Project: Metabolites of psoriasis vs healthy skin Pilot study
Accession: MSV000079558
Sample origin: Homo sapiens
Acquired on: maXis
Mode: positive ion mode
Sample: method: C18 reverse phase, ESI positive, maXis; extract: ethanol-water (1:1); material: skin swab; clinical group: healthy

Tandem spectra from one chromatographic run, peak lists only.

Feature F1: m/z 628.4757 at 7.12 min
413.382	100
241.192	46
395.365	44
227.183	41
432.390	41
165.127	40
190.136	36
381.211	35
338.167	35
146.102	34
414.384	34
315.136	32
429.378	32
463.399	32
600.395	32
185.009	32
401.160	32
113.130	31
163.084	31
189.052	31
418.338	31
109.109	31
133.097	31
414.423	31
169.105	30
386.235	30
573.389	30
219.168	30

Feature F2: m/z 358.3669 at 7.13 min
358.366	100
341.361	40
340.357	27
356.288	27
151.156	19
121.111	16
279.068	16
253.813	16
95.088	14
100.871	14
154.172	14
337.374	14
316.125	14
299.256	13
213.177	13
212.127	12
296.333	12
107.069	12
163.074	12
198.230	11
211.092	11
290.056	11
191.187	11
273.010	11
338.386	11
148.089	10
201.016	10
207.173	10

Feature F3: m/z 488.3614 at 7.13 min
488.363	100
391.351	19
409.386	16
245.134	15
107.088	12
299.201	12
381.145	12
234.103	12
89.061	11
153.125	11
345.215	11
185.080	10
419.017	10
152.012	10
133.084	9
137.098	9
364.871	9
471.350	9
473.354	9
486.349	9
485.327	9
441.969	9
189.161	9
413.311	9
450.312	9
486.391	9
295.181	8
310.229	8

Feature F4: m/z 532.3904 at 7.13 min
532.392	100
530.358	39
452.395	16
511.366	13
336.739	13
189.163	12
161.098	12
180.041	12
397.216	12
490.434	11
191.094	11
436.877	11
111.890	11
298.050	10
380.711	10
165.094	10
248.128	10
187.111	10
195.102	10
250.140	10
395.743	10
529.342	10
202.162	10
453.405	10
225.222	9
529.424	9
363.210	9
375.966	9

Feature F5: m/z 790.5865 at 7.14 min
790.578	100
177.112	86
134.093	66
133.087	63
788.510	62
125.094	60
431.260	51
139.111	50
109.101	50
271.197	50
255.059	48
360.261	48
622.719	48
692.458	48
206.130	47
309.249	47
169.105	46
673.454	46
137.098	45
417.367	45
219.062	45
517.128	44
529.342	43
653.408	43
367.254	42
772.939	42
261.034	41
185.131	41

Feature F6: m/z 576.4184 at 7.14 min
576.417	100
308.683	60
177.166	58
499.203	58
369.224	57
111.080	55
260.151	52
170.122	49
199.132	48
103.055	48
273.161	47
267.156	46
226.127	45
305.127	45
413.383	45
227.178	43
519.305	43
246.138	42
379.262	42
475.333	42
219.056	40
261.101	40
433.248	40
97.101	39
322.212	38
163.079	37
253.167	36
301.099	36

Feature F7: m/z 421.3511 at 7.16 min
421.348	100
239.154	64
89.059	63
271.164	61
177.114	55
419.263	52
213.078	48
133.091	47
93.071	41
241.157	40
171.140	39
227.205	36
309.082	36
382.194	36
175.148	36
91.051	35
403.317	34
215.140	32
172.942	32
221.168	30
125.099	30
409.839	30
240.155	27
378.349	27
179.106	26
419.099	26
201.163	25
385.239	25

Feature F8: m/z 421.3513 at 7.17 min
421.357	100
89.060	81
239.148	59
373.314	55
133.093	49
91.055	48
250.196	43
375.208	43
183.210	41
330.859	41
192.953	40
361.239	40
196.126	39
271.266	39
97.105	39
298.146	38
177.111	37
349.175	37
419.355	37
267.032	31
286.216	31
147.116	29
227.058	29
256.980	29
308.722	29
311.256	26
313.142	26
356.186	26

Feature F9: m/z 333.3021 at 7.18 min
151.095	100
149.059	86
137.061	65
264.152	56
133.088	55
318.168	55
322.680	53
89.059	50
308.903	40
333.303	36
304.732	35
183.210	34
95.017	28
331.217	25
148.080	19
181.080	19
137.089	6

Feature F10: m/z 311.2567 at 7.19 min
311.258	100
145.102	43
143.131	37
95.084	34
101.063	32
209.029	31
121.102	31
109.101	27
268.887	25
221.198	24
265.262	24
293.218	23
183.092	22
277.248	19
261.259	18
295.260	16
253.139	15
113.094	9
252.074	3

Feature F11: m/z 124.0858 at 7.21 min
124.086	100
113.033	68
82.028	50

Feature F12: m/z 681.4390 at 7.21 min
679.463	100
137.140	56
253.161	55
155.156	50
164.114	50
273.191	49
269.194	48
497.362	48
181.088	47
379.203	47
237.145	46
125.099	45
171.107	45
153.102	45
277.095	42
483.228	42
461.322	41
423.350	40
402.312	39
681.434	39
194.170	38
199.113	38
678.970	37
209.081	36
365.236	36
491.337	36
534.334	36
583.410	36

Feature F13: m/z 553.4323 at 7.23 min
551.351	100
177.112	68
255.229	54
256.235	52
191.039	50
297.241	43
118.089	40
211.051	40
133.090	39
323.237	39
169.105	38
551.398	38
111.084	36
137.147	35
271.266	35
425.336	34
233.025	34
285.863	34
186.122	33
536.409	32
351.239	31
221.142	30
201.129	30
212.147	30
239.173	30
332.267	30
527.980	29
513.355	28

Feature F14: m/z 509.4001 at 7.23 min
177.117	100
164.010	45
301.182	43
159.105	42
127.151	40
189.090	40
509.405	40
506.295	39
133.105	38
251.222	38
327.206	37
463.300	37
471.816	36
228.177	35
307.152	34
123.081	33
133.084	32
189.109	31
347.160	31
89.057	31
148.067	31
179.103	31
227.237	31
415.257	31
165.132	30
467.254	30
507.347	30
113.130	29

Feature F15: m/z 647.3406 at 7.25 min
647.341	100
645.401	27
97.064	20
527.394	15
250.193	13
172.114	12
183.143	12
408.319	12
611.445	12
213.162	11
451.384	11
99.048	11
194.217	11
342.071	11
307.204	11
393.319	11
317.278	10
355.237	10
221.156	10
630.447	10
645.411	10
480.309	10
534.091	10
405.348	9
185.133	9
202.109	9
306.045	9
449.262	9

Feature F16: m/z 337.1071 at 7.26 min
337.105	100
308.998	29
164.147	28
306.682	28
328.682	28
163.059	26
335.187	21
145.100	20
175.040	20
255.138	20
125.023	18
290.155	18
166.920	15
320.349	15
334.121	5

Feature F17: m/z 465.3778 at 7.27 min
85.101	100
279.227	77
225.040	65
311.249	56
225.073	51
300.061	50
299.065	50
89.059	47
228.026	47
356.250	47
313.240	46
217.204	45
265.160	44
109.101	43
191.001	43
339.155	43
283.195	42
465.374	42
221.130	41
325.220	41
87.047	40
347.253	40
298.080	39
226.057	39
270.968	39
283.174	39
355.189	39
297.083	38

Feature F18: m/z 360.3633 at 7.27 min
360.366	100
163.075	51
316.157	48
268.299	47
226.962	41
91.055	39
105.034	38
155.178	36
275.107	36
351.258	33
239.173	32
282.248	32
112.084	29
301.371	29
82.947	27
199.060	24
305.319	23
165.193	22
299.284	22
341.245	22
358.354	22
339.254	21
193.083	20
224.924	20
282.272	20
302.249	11

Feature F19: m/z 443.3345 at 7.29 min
443.334	100
142.941	6
354.312	5
335.307	5
368.201	5
434.797	4
409.320	4
310.222	4
399.187	4
93.071	4
395.297	4
173.104	4
226.223	4
117.091	4
403.309	3
207.803	3
101.067	3
164.150	3
248.169	3
311.259	3
323.176	3
368.316	3
427.302	3
85.097	3
280.231	3
282.251	3
269.149	3
423.342	3

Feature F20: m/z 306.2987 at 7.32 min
289.272	100
107.072	84
290.275	63
129.095	59
179.077	58
135.083	56
111.082	53
108.069	53
241.197	52
183.143	51
138.040	47
187.187	47
181.056	46
139.948	43
246.141	42
137.128	42
261.217	38
185.164	37
231.032	33
258.886	31
269.073	31
284.889	11
285.759	8

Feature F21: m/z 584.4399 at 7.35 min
214.249	100
293.210	94
98.103	91
399.235	74
256.213	72
256.095	71
566.456	71
568.421	69
89.069	67
166.094	67
267.188	64
162.124	62
271.220	62
183.103	61
225.013	61
163.903	60
347.290	60
169.100	59
343.334	59
389.320	59
451.300	56
537.303	56
567.452	56
139.041	55
270.173	55
501.342	55
292.170	54
133.098	53

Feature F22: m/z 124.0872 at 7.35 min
124.088	100
123.091	42
123.046	41
124.038	41

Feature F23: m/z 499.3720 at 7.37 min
133.086	100
89.058	86
342.204	69
144.081	66
283.178	66
274.695	63
133.105	62
497.358	60
254.139	59
361.737	57
328.758	56
177.112	54
111.114	52
198.236	52
493.349	52
268.171	52
276.169	51
145.088	49
493.830	49
188.124	48
364.214	47
298.170	46
373.719	45
496.821	45
247.240	44
490.852	43
217.078	42
232.127	42

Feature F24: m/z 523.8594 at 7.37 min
521.334	100
188.104	89
350.167	86
486.191	82
491.293	82
279.114	81
441.234	80
509.377	80
245.138	76
125.096	74
96.091	73
133.918	73
177.092	72
361.204	72
111.953	67
211.131	67
470.815	67
259.161	64
223.129	60
438.282	59
471.427	59
522.356	59
227.127	58
281.237	58
329.302	58
373.307	58
279.204	56
299.253	56

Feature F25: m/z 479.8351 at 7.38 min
471.323	100
479.831	46
274.188	43
221.143	40
373.213	38
89.062	38
133.087	38
90.064	38
468.837	37
177.112	36
254.139	34
309.190	34
471.820	33
370.735	31
289.156	31
166.085	29
295.684	28
308.233	28
231.117	28
179.107	27
188.122	27
329.107	27
217.054	26
265.160	26
299.064	26
371.236	26
177.092	25
188.102	25

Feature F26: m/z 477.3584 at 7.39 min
468.853	100
133.086	84
471.333	77
232.127	65
166.092	62
415.270	56
373.723	54
365.133	54
475.306	54
364.347	53
373.215	50
474.839	50
144.072	49
221.138	49
297.186	49
247.156	48
254.130	48
287.162	48
469.834	48
315.207	45
83.085	44
231.123	43
333.181	43
465.816	43
332.271	43
469.397	43
134.091	42
183.130	41

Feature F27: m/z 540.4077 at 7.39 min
540.415	100
495.388	83
191.176	75
177.108	67
212.124	65
249.075	63
173.131	62
303.196	61
485.253	61
175.077	60
133.091	59
113.136	58
137.096	58
445.323	57
279.157	55
482.324	55
163.143	55
243.119	55
151.072	52
471.302	52
131.088	50
195.105	50
269.194	50
289.174	49
343.260	49
525.379	49
537.395	49
207.136	48

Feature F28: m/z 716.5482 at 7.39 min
716.552	100
713.462	74
177.116	66
633.435	49
322.198	46
697.321	46
563.837	43
663.432	41
283.261	39
237.228	38
515.349	38
179.109	37
121.111	36
279.158	36
447.251	36
233.189	35
215.119	34
321.317	34
387.314	34
441.234	34
531.333	34
671.454	34
359.224	34
381.210	34
479.364	34
509.292	32
631.381	32
691.469	32

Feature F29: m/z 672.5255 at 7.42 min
672.520	100
369.217	38
483.341	38
293.071	37
163.150	36
127.150	33
306.177	33
665.764	33
456.165	32
539.281	32
670.908	32
89.061	31
323.309	31
619.459	30
670.501	30
496.298	29
634.441	29
669.915	29
195.116	29
465.321	29
265.174	28
637.462	28
123.081	27
179.146	27
191.108	27
244.143	26
255.164	26
133.100	25

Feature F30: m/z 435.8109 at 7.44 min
329.703	100
417.333	76
177.111	67
266.175	67
427.824	67
329.189	64
340.144	61
427.302	61
231.002	60
241.250	59
425.320	58
175.093	56
99.128	51
318.186	51
428.289	51
363.308	50
172.942	49
307.176	49
401.339	49
89.057	47
330.190	47
377.209	47
391.319	46
221.148	44
308.222	44
424.815	44
133.092	43
287.051	43
